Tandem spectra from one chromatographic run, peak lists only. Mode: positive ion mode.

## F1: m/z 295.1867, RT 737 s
183.013 (0.34)
218.959 (0.04)
221.200 (0.02)
223.090 (0.02)
232.853 (1.00)
233.779 (0.05)
235.008 (0.02)
249.300 (0.03)
251.251 (0.07)
262.205 (0.03)
263.209 (0.12)
264.936 (0.13)
267.275 (0.04)
277.286 (0.15)
278.923 (0.04)
280.136 (0.03)

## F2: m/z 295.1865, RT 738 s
183.022 (0.23)
218.898 (0.05)
232.898 (1.00)
233.962 (0.06)
237.217 (0.03)
239.196 (0.02)
249.233 (0.02)
250.191 (0.02)
251.024 (0.05)
252.188 (0.02)
253.291 (0.02)
254.202 (0.02)
262.286 (0.02)
263.248 (0.11)
265.132 (0.08)
267.229 (0.05)
277.312 (0.14)

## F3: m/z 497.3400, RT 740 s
185.095 (0.04)
478.678 (1.00)
479.425 (0.38)

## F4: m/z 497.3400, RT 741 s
185.120 (0.04)
478.675 (1.00)

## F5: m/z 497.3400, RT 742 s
184.261 (0.55)
185.113 (0.03)
478.665 (1.00)
479.426 (0.28)

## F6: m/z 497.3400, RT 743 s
185.095 (0.04)
478.669 (1.00)
479.377 (0.29)

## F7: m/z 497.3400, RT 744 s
185.079 (0.09)
258.212 (0.03)
479.411 (1.00)

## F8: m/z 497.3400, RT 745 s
185.120 (0.08)
258.173 (0.02)
479.341 (1.00)
480.048 (0.03)

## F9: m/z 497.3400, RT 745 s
184.070 (1.00)
185.060 (0.09)
258.174 (0.02)
479.393 (0.85)
480.026 (0.03)

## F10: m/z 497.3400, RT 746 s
185.096 (0.08)
479.385 (1.00)

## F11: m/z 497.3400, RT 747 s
185.103 (0.03)
478.670 (1.00)
479.427 (0.39)

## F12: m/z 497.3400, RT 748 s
185.098 (0.03)
478.676 (1.00)
479.405 (0.29)

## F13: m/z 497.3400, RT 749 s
185.081 (0.04)
478.666 (1.00)
479.430 (0.39)

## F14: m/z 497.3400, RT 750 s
184.084 (1.00)
185.026 (0.08)
258.186 (0.02)
479.349 (0.84)
480.146 (0.02)

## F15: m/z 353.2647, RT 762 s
175.206 (0.27)
177.171 (0.13)
181.145 (0.07)
210.252 (0.11)
217.253 (0.08)
226.266 (0.10)
236.146 (0.09)
255.261 (0.11)
256.244 (0.10)
264.063 (0.10)
278.278 (0.11)
293.001 (0.49)
296.327 (0.11)
297.288 (0.26)
307.278 (0.36)
309.283 (0.62)
310.331 (0.39)
311.135 (0.35)
312.287 (0.08)
320.351 (0.52)
321.303 (0.58)
323.197 (1.00)
325.133 (0.49)
326.218 (0.11)
335.382 (0.88)
337.240 (0.08)
339.422 (0.17)
341.061 (0.13)

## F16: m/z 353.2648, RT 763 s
171.181 (0.12)
177.140 (0.19)
195.169 (0.10)
198.142 (0.12)
223.233 (0.12)
247.212 (0.13)
264.247 (0.11)
267.276 (0.24)
275.319 (0.14)
279.218 (0.10)
293.214 (1.00)
294.262 (0.23)
295.303 (0.13)
296.361 (0.25)
297.356 (0.21)
299.295 (0.14)
309.217 (0.27)
310.259 (0.25)
311.313 (0.56)
320.359 (0.33)
321.238 (0.59)
323.137 (0.45)
325.047 (0.85)
327.190 (0.19)
334.368 (0.29)
341.055 (0.16)
343.126 (0.12)
350.302 (0.13)

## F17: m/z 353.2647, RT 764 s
161.187 (0.13)
163.193 (0.20)
175.118 (0.09)
196.168 (0.09)
216.191 (0.17)
241.262 (0.09)
244.017 (0.09)
279.329 (0.36)
281.311 (0.12)
292.253 (0.10)
293.151 (1.00)
294.234 (0.20)
295.284 (0.11)
307.351 (0.32)
309.334 (0.45)
310.387 (0.46)
311.144 (0.20)
320.294 (0.36)
321.241 (0.49)
322.782 (0.68)
324.258 (0.09)
325.168 (0.68)
333.340 (0.14)
334.411 (0.14)
337.181 (0.09)
341.111 (0.12)
344.799 (0.13)
351.398 (0.13)

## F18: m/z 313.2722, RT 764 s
101.122 (0.02)
103.139 (0.12)
117.156 (0.08)
121.134 (0.04)
131.130 (0.03)
135.178 (0.06)
137.170 (0.38)
145.171 (0.05)
151.152 (0.19)
163.209 (0.04)
165.183 (0.12)
181.192 (0.02)
185.211 (0.02)
187.159 (0.08)
215.270 (0.04)
239.293 (1.00)
267.240 (0.03)
268.263 (0.03)
269.215 (0.05)
270.240 (0.04)
271.289 (0.03)
281.354 (0.39)
283.217 (0.02)
285.109 (0.05)
295.350 (0.03)

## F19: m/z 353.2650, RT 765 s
175.085 (0.11)
177.101 (0.09)
184.063 (0.12)
187.216 (0.09)
189.188 (0.17)
195.175 (0.08)
244.261 (0.10)
252.088 (0.09)
275.281 (0.08)
281.285 (0.34)
283.162 (0.11)
293.042 (0.77)
295.120 (0.15)
296.256 (0.20)
297.187 (0.18)
306.690 (0.23)
307.364 (0.31)
308.214 (0.26)
309.204 (0.55)
310.308 (0.23)
311.280 (0.41)
321.354 (0.50)
322.391 (0.12)
323.033 (0.97)
325.092 (1.00)
326.021 (0.31)
337.396 (0.13)
341.214 (0.13)

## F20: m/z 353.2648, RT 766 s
175.146 (0.09)
177.173 (0.09)
203.111 (0.08)
215.226 (0.16)
237.171 (0.11)
254.168 (0.12)
283.945 (0.07)
291.192 (0.08)
292.126 (0.10)
293.087 (0.75)
294.133 (0.08)
296.288 (0.19)
297.265 (0.34)
303.058 (0.08)
305.334 (0.07)
307.252 (0.51)
309.201 (0.45)
310.138 (0.47)
311.185 (0.22)
320.377 (0.51)
321.303 (0.54)
322.861 (1.00)
324.317 (0.14)
325.167 (0.51)
326.177 (0.19)
329.991 (0.09)
335.372 (0.54)
341.161 (0.16)

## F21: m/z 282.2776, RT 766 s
114.120 (0.03)
121.147 (0.04)
125.147 (0.04)
128.131 (0.04)
135.169 (0.08)
137.148 (0.04)
139.172 (0.03)
142.154 (0.04)
149.135 (0.11)
151.170 (0.05)
153.177 (0.03)
156.132 (0.02)
163.188 (0.09)
165.209 (0.04)
167.159 (0.03)
170.176 (0.04)
177.182 (0.07)
181.183 (0.03)
184.172 (0.04)
191.168 (0.05)
198.185 (0.05)
212.210 (0.04)
226.253 (0.04)
247.287 (0.83)
265.310 (1.00)

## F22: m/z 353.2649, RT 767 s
159.166 (0.10)
191.106 (0.11)
198.186 (0.10)
225.187 (0.13)
239.147 (0.14)
270.192 (0.11)
275.263 (0.13)
280.289 (0.13)
281.319 (0.20)
293.030 (0.63)
296.990 (0.48)
297.874 (0.16)
305.235 (0.11)
306.317 (0.46)
307.214 (0.24)
308.351 (0.32)
309.252 (0.69)
310.316 (0.24)
311.026 (0.14)
314.258 (0.11)
321.350 (0.46)
322.302 (0.29)
323.160 (1.00)
324.399 (0.15)
325.128 (0.98)
334.791 (0.19)
338.377 (0.15)
341.085 (0.10)

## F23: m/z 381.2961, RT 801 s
179.222 (0.09)
189.203 (0.18)
193.106 (0.10)
210.043 (0.18)
227.115 (0.15)
237.167 (0.23)
239.214 (0.18)
247.213 (0.11)
267.280 (0.10)
269.096 (0.50)
277.161 (0.11)
280.272 (0.09)
281.229 (0.15)
283.280 (0.29)
285.119 (0.18)
319.140 (0.17)
321.246 (0.50)
322.170 (0.22)
323.061 (0.15)
325.119 (0.33)
335.271 (0.51)
337.400 (0.22)
349.386 (1.00)
350.172 (0.22)
351.430 (0.28)
353.388 (0.14)
363.332 (0.94)
366.285 (0.16)

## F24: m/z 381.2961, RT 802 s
129.108 (0.11)
210.033 (0.49)
211.203 (0.10)
243.253 (0.10)
269.093 (0.50)
280.306 (0.15)
282.228 (0.09)
283.309 (0.71)
291.203 (0.21)
293.104 (0.09)
305.318 (0.14)
307.242 (0.31)
309.124 (0.15)
319.261 (0.17)
321.378 (0.44)
322.151 (0.09)
323.379 (0.17)
325.248 (0.45)
335.367 (1.00)
336.344 (0.81)
338.012 (0.11)
346.365 (0.09)
349.347 (0.93)
351.092 (0.17)
363.450 (0.92)
364.317 (0.17)
366.244 (0.09)
372.395 (0.15)

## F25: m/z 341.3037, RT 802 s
103.113 (0.04)
109.123 (0.27)
117.131 (0.02)
121.144 (0.03)
123.115 (0.22)
125.096 (0.05)
135.125 (0.03)
137.122 (0.16)
139.073 (0.02)
149.149 (0.03)
151.147 (0.07)
153.199 (0.02)
159.166 (0.02)
163.128 (0.02)
173.131 (0.02)
179.144 (0.04)
187.098 (0.04)
193.140 (0.04)
201.255 (0.04)
215.199 (0.04)
229.269 (0.02)
243.263 (0.02)
249.265 (0.10)
267.321 (0.25)
285.330 (1.00)
295.310 (0.03)
309.254 (0.06)
323.335 (0.03)

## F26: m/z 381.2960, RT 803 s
163.134 (0.08)
169.207 (0.13)
199.249 (0.07)
209.139 (0.10)
210.184 (0.13)
235.123 (0.06)
239.243 (0.10)
243.301 (0.10)
269.207 (0.36)
306.322 (0.06)
307.296 (0.09)
308.180 (0.08)
320.178 (0.13)
323.343 (0.06)
325.368 (0.10)
334.377 (0.07)
335.241 (0.25)
336.249 (0.30)
337.342 (0.31)
340.267 (0.08)
349.387 (0.90)
350.396 (0.13)
351.389 (0.40)
363.358 (1.00)
364.408 (0.16)
365.347 (0.08)
366.282 (0.15)
367.379 (0.07)

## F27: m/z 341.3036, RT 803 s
103.063 (0.03)
109.084 (0.27)
111.124 (0.17)
117.149 (0.03)
123.116 (0.23)
125.121 (0.06)
137.129 (0.16)
139.105 (0.02)
149.148 (0.02)
151.106 (0.08)
163.145 (0.02)
165.186 (0.05)
173.193 (0.03)
177.169 (0.03)
179.139 (0.04)
187.146 (0.04)
193.187 (0.03)
201.101 (0.05)
215.222 (0.04)
229.108 (0.03)
249.284 (0.12)
265.251 (0.03)
267.302 (0.27)
285.328 (1.00)
285.969 (0.03)
295.331 (0.03)
309.300 (0.05)
323.292 (0.03)

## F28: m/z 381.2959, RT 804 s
181.016 (0.14)
184.131 (0.09)
187.163 (0.08)
199.128 (0.09)
243.233 (0.09)
251.196 (0.11)
259.726 (0.08)
269.110 (0.39)
273.310 (0.08)
279.332 (0.08)
283.305 (0.51)
289.291 (0.18)
293.205 (0.17)
305.334 (0.09)
307.382 (0.39)
308.377 (0.16)
319.316 (0.18)
321.237 (1.00)
324.792 (0.23)
335.346 (0.38)
336.335 (0.48)
337.097 (0.31)
338.376 (0.47)
345.290 (0.16)
349.269 (0.67)
358.304 (0.08)
363.263 (0.60)
367.287 (0.12)

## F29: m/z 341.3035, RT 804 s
109.145 (0.27)
121.130 (0.02)
123.129 (0.23)
125.113 (0.05)
137.150 (0.14)
151.151 (0.06)
153.180 (0.02)
165.122 (0.03)
179.218 (0.04)
187.132 (0.04)
193.183 (0.03)
201.218 (0.04)
215.194 (0.04)
243.198 (0.02)
249.303 (0.10)
267.303 (0.24)
285.345 (1.00)
295.294 (0.02)
309.337 (0.04)

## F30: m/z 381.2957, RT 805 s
159.140 (0.13)
173.115 (0.06)
201.103 (0.08)
209.064 (0.12)
219.012 (0.13)
261.121 (0.07)
269.048 (0.08)
285.140 (0.09)
291.235 (0.16)
293.219 (0.08)
303.346 (0.06)
306.148 (0.12)
311.190 (0.16)
321.220 (0.60)
323.281 (0.10)
325.192 (0.10)
327.290 (0.10)
334.216 (0.24)
335.255 (0.51)
336.271 (0.24)
345.321 (0.33)
348.240 (0.09)
349.217 (0.62)
350.073 (0.09)
351.393 (0.22)
353.256 (0.06)
363.390 (1.00)
364.241 (0.13)

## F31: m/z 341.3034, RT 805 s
103.111 (0.03)
109.124 (0.30)
111.144 (0.17)
117.103 (0.02)
123.109 (0.26)
125.131 (0.05)
135.109 (0.03)
137.147 (0.15)
139.097 (0.03)
151.140 (0.09)
153.165 (0.03)
165.169 (0.06)
173.088 (0.03)
187.158 (0.04)
193.163 (0.03)
201.215 (0.04)
215.275 (0.05)
229.256 (0.02)
243.287 (0.02)
249.312 (0.09)
267.300 (0.28)
285.329 (1.00)
295.280 (0.02)
309.322 (0.04)
323.392 (0.03)

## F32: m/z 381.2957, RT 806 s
173.201 (0.08)
211.031 (0.06)
225.069 (0.07)
234.991 (0.06)
251.139 (0.09)
269.149 (0.20)
281.167 (0.07)
289.269 (0.09)
292.296 (0.16)
293.338 (0.05)
301.013 (0.05)
307.276 (0.12)
309.664 (0.05)
310.675 (0.11)
319.243 (0.07)
320.700 (0.08)
321.348 (1.00)
322.149 (0.24)
336.328 (0.27)
336.994 (0.10)
345.339 (0.16)
349.125 (0.71)
350.145 (0.07)
353.293 (0.05)
357.237 (0.07)
364.657 (0.10)
365.379 (0.14)
372.243 (0.07)

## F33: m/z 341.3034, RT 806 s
109.107 (0.28)
117.143 (0.03)
123.130 (0.22)
125.146 (0.04)
137.146 (0.13)
149.186 (0.02)
151.158 (0.08)
153.128 (0.03)
165.212 (0.04)
173.124 (0.03)
187.214 (0.05)
193.228 (0.03)
201.242 (0.04)
215.243 (0.05)
229.243 (0.03)
267.321 (0.24)
285.351 (1.00)
286.014 (0.03)
309.234 (0.03)
323.383 (0.03)

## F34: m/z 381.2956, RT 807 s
189.217 (0.06)
210.025 (0.16)
217.218 (0.05)
227.196 (0.05)
237.176 (0.05)
269.191 (0.23)
283.178 (0.20)
291.284 (0.15)
293.147 (0.09)
301.268 (0.10)
319.353 (0.07)
321.318 (1.00)
322.109 (0.06)
324.284 (0.05)
325.277 (0.30)
335.278 (0.28)
336.230 (0.29)
337.148 (0.16)
340.328 (0.05)
344.692 (0.08)
345.413 (0.13)
348.334 (0.16)
349.303 (0.45)
353.107 (0.06)
354.202 (0.06)
363.340 (0.49)
365.386 (0.14)
372.397 (0.06)

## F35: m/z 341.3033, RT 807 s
111.148 (0.76)
123.161 (1.00)
125.166 (0.21)
135.161 (0.15)
137.171 (0.69)
139.164 (0.12)
145.167 (0.05)
151.177 (0.34)
153.110 (0.13)
163.168 (0.04)
165.153 (0.23)
167.209 (0.09)
173.141 (0.13)
177.215 (0.07)
181.210 (0.05)
187.178 (0.19)
193.211 (0.18)
201.134 (0.16)
205.251 (0.05)
207.119 (0.07)
215.221 (0.22)
227.202 (0.03)
243.246 (0.07)
247.309 (0.08)
277.329 (0.06)
295.260 (0.08)
309.349 (0.18)
323.358 (0.10)

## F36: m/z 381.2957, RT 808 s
149.054 (0.07)
175.071 (0.07)
179.162 (0.08)
187.203 (0.10)
189.170 (0.10)
197.203 (0.07)
201.161 (0.20)
203.186 (0.09)
214.246 (0.11)
269.132 (0.49)
271.059 (0.06)
278.190 (0.06)
281.286 (0.12)
299.230 (0.09)
303.237 (0.16)
307.309 (0.20)
321.300 (1.00)
324.331 (0.07)
325.204 (0.10)
335.403 (0.87)
336.271 (0.27)
337.284 (0.07)
345.405 (0.37)
350.259 (0.14)
351.246 (0.07)
363.248 (0.74)
366.276 (0.22)
367.061 (0.08)

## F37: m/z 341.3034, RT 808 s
113.092 (0.05)
117.148 (0.07)
123.158 (1.00)
137.171 (0.61)
139.147 (0.11)
151.158 (0.30)
153.175 (0.13)
159.143 (0.07)
173.201 (0.12)
177.187 (0.04)
183.112 (0.04)
187.157 (0.16)
191.216 (0.04)
193.193 (0.12)
195.158 (0.05)
201.196 (0.23)
215.268 (0.18)
249.311 (0.42)
254.141 (0.03)
267.316 (0.95)
267.973 (0.03)
277.335 (0.06)
279.304 (0.03)
295.272 (0.10)
297.266 (0.03)
309.360 (0.16)
322.682 (0.03)
323.395 (0.15)

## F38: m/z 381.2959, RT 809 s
189.218 (0.10)
243.184 (0.06)
245.284 (0.05)
247.273 (0.09)
250.080 (0.07)
269.095 (0.05)
274.323 (0.06)
279.310 (0.12)
293.191 (0.12)
294.319 (0.05)
303.359 (0.08)
307.362 (0.16)
311.376 (0.13)
321.332 (1.00)
322.104 (0.12)
323.398 (0.20)
325.348 (0.21)
326.279 (0.08)
327.702 (0.08)
335.416 (0.37)
336.386 (0.34)
337.218 (0.07)
345.284 (0.24)
348.250 (0.08)
349.341 (0.56)
350.741 (0.13)
353.340 (0.19)
366.056 (0.09)

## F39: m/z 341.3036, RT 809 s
103.128 (0.04)
109.143 (0.29)
121.143 (0.03)
123.163 (0.23)
135.138 (0.02)
139.157 (0.03)
149.193 (0.02)
151.194 (0.07)
163.151 (0.02)
165.216 (0.04)
173.198 (0.04)
187.101 (0.05)
193.160 (0.04)
201.159 (0.04)
215.192 (0.04)
229.264 (0.04)
265.321 (0.02)
285.343 (1.00)
285.970 (0.03)
309.294 (0.04)
323.368 (0.03)

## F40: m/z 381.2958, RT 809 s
167.201 (0.03)
201.108 (0.08)
211.127 (0.04)
249.190 (0.03)
252.719 (0.05)
282.337 (0.07)
283.187 (0.22)
285.234 (0.04)
287.216 (0.03)
291.267 (0.03)
293.178 (0.05)
294.098 (0.03)
303.165 (0.03)
305.381 (0.03)
306.212 (0.03)
319.136 (0.03)
321.281 (1.00)
322.362 (0.04)
325.161 (0.17)
335.282 (0.27)
336.311 (0.22)
340.307 (0.03)
345.300 (0.11)
349.210 (0.28)
349.888 (0.04)
353.206 (0.03)
364.393 (0.03)
378.319 (0.03)

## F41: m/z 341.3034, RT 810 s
97.115 (0.08)
123.167 (0.92)
125.135 (0.14)
131.169 (0.05)
135.153 (0.10)
137.146 (0.53)
149.135 (0.08)
151.169 (0.28)
153.157 (0.09)
159.165 (0.05)
173.110 (0.12)
177.223 (0.04)
181.131 (0.04)
187.166 (0.17)
195.236 (0.03)
201.160 (0.18)
207.243 (0.07)
215.246 (0.14)
223.282 (0.05)
229.243 (0.12)
243.273 (0.08)
247.271 (0.03)
249.306 (0.35)
267.327 (1.00)
277.332 (0.05)
295.339 (0.08)
298.172 (0.03)
309.342 (0.16)

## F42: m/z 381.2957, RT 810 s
159.203 (0.12)
189.167 (0.07)
225.041 (0.07)
235.052 (0.05)
243.160 (0.05)
245.270 (0.14)
269.186 (0.24)
273.047 (0.11)
291.284 (0.12)
293.140 (0.04)
301.319 (0.10)
306.257 (0.10)
313.013 (0.05)
317.349 (0.06)
321.272 (1.00)
322.212 (0.12)
325.193 (0.21)
334.667 (0.06)
336.416 (0.59)
337.277 (0.14)
338.355 (0.05)
345.427 (0.35)
349.397 (0.66)
351.336 (0.09)
352.308 (0.09)
355.017 (0.05)
363.405 (0.43)
378.371 (0.12)

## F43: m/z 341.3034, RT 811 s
103.127 (0.11)
111.126 (0.69)
121.124 (0.08)
123.160 (1.00)
125.139 (0.23)
135.144 (0.13)
137.145 (0.60)
139.147 (0.09)
149.157 (0.08)
151.128 (0.32)
153.088 (0.11)
159.184 (0.07)
163.213 (0.07)
165.134 (0.19)
167.195 (0.09)
173.115 (0.15)
179.233 (0.14)
187.127 (0.21)
201.215 (0.17)
215.186 (0.20)
229.247 (0.10)
243.259 (0.08)
249.281 (0.36)
265.251 (0.08)
277.347 (0.07)
295.251 (0.06)
309.344 (0.16)
323.368 (0.12)

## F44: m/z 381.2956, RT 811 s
133.134 (0.04)
167.082 (0.06)
189.234 (0.04)
203.155 (0.04)
219.160 (0.04)
230.283 (0.04)
249.115 (0.04)
267.286 (0.06)
269.179 (0.14)
283.284 (0.36)
295.296 (0.06)
309.276 (0.06)
321.364 (1.00)
322.196 (0.04)
323.330 (0.08)
325.245 (0.10)
329.223 (0.05)
335.412 (0.20)
336.368 (0.05)
338.402 (0.13)
339.279 (0.07)
345.335 (0.26)
348.291 (0.07)
349.356 (0.38)
350.121 (0.05)
351.091 (0.10)
353.280 (0.10)
363.242 (0.15)

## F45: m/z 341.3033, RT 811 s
103.071 (0.03)
109.129 (0.27)
111.136 (0.16)
123.100 (0.25)
135.079 (0.03)
137.130 (0.15)
139.139 (0.02)
149.115 (0.02)
151.170 (0.08)
153.200 (0.03)
159.114 (0.02)
163.165 (0.02)
165.185 (0.04)
173.160 (0.03)
179.223 (0.03)
187.095 (0.03)
201.176 (0.04)
215.254 (0.05)
229.169 (0.04)
265.291 (0.03)
267.315 (0.27)
285.352 (1.00)
295.256 (0.02)
309.342 (0.04)
323.386 (0.03)

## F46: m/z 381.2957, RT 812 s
133.162 (0.04)
175.070 (0.04)
189.066 (0.03)
207.171 (0.04)
210.200 (0.07)
214.253 (0.09)
232.189 (0.03)
237.078 (0.08)
239.168 (0.07)
267.043 (0.07)
269.030 (0.12)
293.083 (0.14)
317.710 (0.04)
321.280 (1.00)
325.245 (0.06)
326.318 (0.03)
336.317 (0.29)
337.155 (0.09)
339.124 (0.10)
341.416 (0.04)
345.309 (0.16)
346.023 (0.03)
349.235 (0.16)
350.175 (0.07)
351.215 (0.03)
353.394 (0.05)
361.966 (0.04)
363.415 (0.28)

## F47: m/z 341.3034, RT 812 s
103.135 (0.14)
109.132 (1.00)
117.115 (0.10)
123.137 (0.88)
125.142 (0.19)
135.137 (0.11)
137.151 (0.58)
139.095 (0.11)
149.184 (0.10)
151.145 (0.30)
153.147 (0.08)
159.135 (0.08)
163.116 (0.09)
165.179 (0.17)
167.209 (0.06)
173.074 (0.16)
177.117 (0.07)
179.177 (0.12)
187.163 (0.14)
193.183 (0.14)
201.107 (0.16)
207.186 (0.06)
215.188 (0.19)
229.205 (0.11)
249.304 (0.40)
295.294 (0.08)
309.289 (0.15)
323.329 (0.15)

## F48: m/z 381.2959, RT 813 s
137.056 (0.05)
187.081 (0.05)
189.191 (0.09)
190.015 (0.05)
199.019 (0.05)
220.918 (0.06)
223.258 (0.05)
247.151 (0.05)
255.219 (0.05)
267.147 (0.05)
268.954 (0.15)
276.333 (0.06)
279.338 (0.09)
283.313 (0.51)
293.223 (0.08)
305.312 (0.08)
307.274 (0.11)
321.311 (1.00)
323.251 (0.07)
325.352 (0.08)
335.362 (0.17)
336.224 (0.07)
339.215 (0.06)
345.236 (0.17)
349.346 (0.47)
350.226 (0.06)
363.419 (0.44)
366.802 (0.04)

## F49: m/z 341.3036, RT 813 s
109.136 (1.00)
117.127 (0.08)
121.141 (0.09)
123.151 (0.87)
125.133 (0.17)
135.122 (0.08)
137.167 (0.55)
145.158 (0.08)
149.120 (0.09)
151.152 (0.30)
153.170 (0.09)
165.157 (0.18)
167.149 (0.09)
173.177 (0.15)
177.212 (0.06)
179.152 (0.15)
187.080 (0.21)
193.174 (0.09)
201.100 (0.16)
215.243 (0.17)
229.172 (0.10)
243.230 (0.08)
247.292 (0.08)
265.288 (0.08)
267.330 (0.82)
295.226 (0.06)
309.304 (0.13)
323.335 (0.13)

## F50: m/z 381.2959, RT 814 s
173.183 (0.06)
181.187 (0.04)
183.930 (0.04)
187.217 (0.05)
210.184 (0.10)
211.036 (0.16)
226.936 (0.04)
235.122 (0.07)
269.240 (0.26)
281.344 (0.05)
283.309 (0.23)
285.331 (0.04)
293.261 (0.04)
301.269 (0.09)
319.274 (0.09)
321.332 (1.00)
323.355 (0.08)
324.861 (0.19)
337.339 (0.09)
339.320 (0.05)
345.392 (0.21)
349.408 (0.43)
351.187 (0.14)
358.288 (0.05)
363.416 (0.55)
365.680 (0.08)
366.431 (0.04)
372.427 (0.14)

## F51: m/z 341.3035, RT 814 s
109.151 (1.00)
111.142 (0.63)
117.096 (0.08)
123.160 (0.80)
131.156 (0.04)
135.100 (0.09)
137.159 (0.56)
139.133 (0.07)
149.172 (0.09)
151.182 (0.27)
153.156 (0.08)
173.201 (0.14)
177.228 (0.05)
179.156 (0.13)
181.206 (0.04)
187.099 (0.19)
191.231 (0.04)
193.186 (0.14)
201.249 (0.17)
205.254 (0.04)
215.189 (0.18)
243.230 (0.09)
249.298 (0.35)
257.263 (0.04)
295.266 (0.11)
297.278 (0.04)
309.321 (0.17)
323.252 (0.11)

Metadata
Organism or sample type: Homo sapiens
Acquired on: LTQ Orbitrap Velos (Thermo Scientific)
Study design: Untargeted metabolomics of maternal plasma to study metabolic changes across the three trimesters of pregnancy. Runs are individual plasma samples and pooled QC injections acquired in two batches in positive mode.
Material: maternal plasma
Study: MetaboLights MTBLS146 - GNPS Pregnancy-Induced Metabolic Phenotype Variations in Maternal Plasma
